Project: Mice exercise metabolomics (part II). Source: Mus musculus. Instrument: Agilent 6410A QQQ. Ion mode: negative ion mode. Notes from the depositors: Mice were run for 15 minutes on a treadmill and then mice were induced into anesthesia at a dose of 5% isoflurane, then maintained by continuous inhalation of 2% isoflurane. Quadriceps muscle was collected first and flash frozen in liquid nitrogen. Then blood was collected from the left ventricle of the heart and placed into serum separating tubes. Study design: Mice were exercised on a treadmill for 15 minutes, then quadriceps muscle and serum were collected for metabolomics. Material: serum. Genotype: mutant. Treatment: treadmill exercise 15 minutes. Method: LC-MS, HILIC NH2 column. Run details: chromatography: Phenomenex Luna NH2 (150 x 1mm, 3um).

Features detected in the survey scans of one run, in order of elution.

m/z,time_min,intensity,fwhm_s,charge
678.537,1.59,3.5e3,5,-
680.564,1.59,3.2e3,5,-
628.526,1.59,2.6e3,5,-
235.184,1.59,2.4e3,9,-
171.140,1.59,2.1e3,37,-
723.521,1.59,2.1e3,6,-
309.225,1.59,2.0e3,9,-
327.234,1.59,1.7e3,10,1
562.524,1.59,1.5e3,6,1
586.499,1.59,1.5e3,10,-
697.514,1.59,1.4e3,4,-
199.171,1.59,1.2e3,63,-
459.328,1.59,1.1e3,7,1
536.507,1.59,1.1e3,8,1
711.541,1.59,9.7e2,5,-
706.633,1.60,2.4e3,7,1
649.504,1.60,2.4e3,4,-
611.540,1.60,2.0e3,8,-
297.047,1.60,1.7e3,7,1
585.345,1.60,1.6e3,6,1
314.080,1.60,1.3e3,8,-
224.030,1.60,1.0e3,5,-
282.250,1.60,9.0e2,8,-
671.494,1.60,8.8e2,7,-
698.507,1.60,8.1e2,7,-
596.527,1.62,3.0e3,7,1
91.023,1.62,9.7e2,5,-
334.313,1.62,9.0e2,6,-
415.306,1.64,3.5e3,7,1
350.307,1.64,2.8e3,6,1
426.357,1.64,2.4e3,7,1
352.321,1.64,1.6e3,9,1
410.328,1.65,3.0e3,8,1
900.515,1.65,1.8e3,33,1
428.341,1.65,1.3e3,7,-
433.284,1.65,1.1e3,7,-
393.278,1.67,2.1e3,8,-
830.572,1.67,1.0e3,7,-
439.261,1.67,8.5e2,9,-
386.286,1.67,8.4e2,7,-
878.592,1.69,3.4e3,4,1
898.496,1.69,2.2e3,26,1
404.293,1.69,1.5e3,4,-
388.296,1.69,1.4e3,7,-
746.493,1.69,1.3e3,7,-
719.471,1.69,1.3e3,6,1
834.557,1.69,1.3e3,6,-
825.561,1.69,1.2e3,7,-
776.552,1.69,1.0e3,6,-
798.545,1.69,8.1e2,10,-
812.532,1.70,2.6e3,8,-
770.536,1.70,1.9e3,8,-
744.553,1.70,1.6e3,5,-
742.531,1.70,1.5e3,6,-
741.502,1.74,9.3e2,12,-
628.334,1.75,3.0e3,11,1
582.369,1.75,2.8e3,12,-
176.047,1.75,2.7e3,69,-
839.536,1.75,2.0e3,7,-
584.358,1.75,1.7e3,10,-
409.236,1.75,1.2e3,11,-
271.087,1.75,1.1e3,47,-
661.370,1.75,1.0e3,5,-
560.327,1.75,9.1e2,7,-
901.521,1.75,9.0e2,18,-
177.043,1.75,8.6e2,13,-
233.005,1.75,8.2e2,11,-
580.344,1.77,2.5e3,12,-
578.325,1.77,1.8e3,17,-
480.308,1.77,1.5e3,12,-
552.318,1.77,1.1e3,13,-
121.031,1.77,8.0e2,11,-
447.262,1.77,7.7e2,8,-
501.262,1.79,1.1e3,19,-
331.107,1.79,1.0e3,10,-
345.093,1.80,1.8e3,7,-
635.359,1.80,1.1e3,18,-
517.276,1.80,9.6e2,12,-
329.095,1.80,7.8e2,8,-
199.806,1.82,1.4e3,12,-
737.533,1.82,1.2e3,19,-
528.295,1.82,1.1e3,8,-
486.251,1.82,9.8e2,10,-
325.023,1.82,8.9e2,8,-
529.293,1.82,8.3e2,19,-
134.895,1.84,2.9e3,6,-
197.809,1.84,2.4e3,13,-
208.938,1.84,2.1e3,6,-
489.282,1.84,1.4e3,16,-
470.255,1.84,1.0e3,13,-
388.135,1.84,9.4e2,8,-
533.305,1.84,8.9e2,5,-
472.249,1.84,8.0e2,5,-
519.268,1.84,8.0e2,8,-
160.843,1.84,7.7e2,15,-
141.018,1.85,2.7e3,12,-
433.295,1.85,1.2e3,16,-
503.277,1.85,1.2e3,18,-
420.278,1.85,9.6e2,6,-
774.542,1.87,2.8e3,12,-
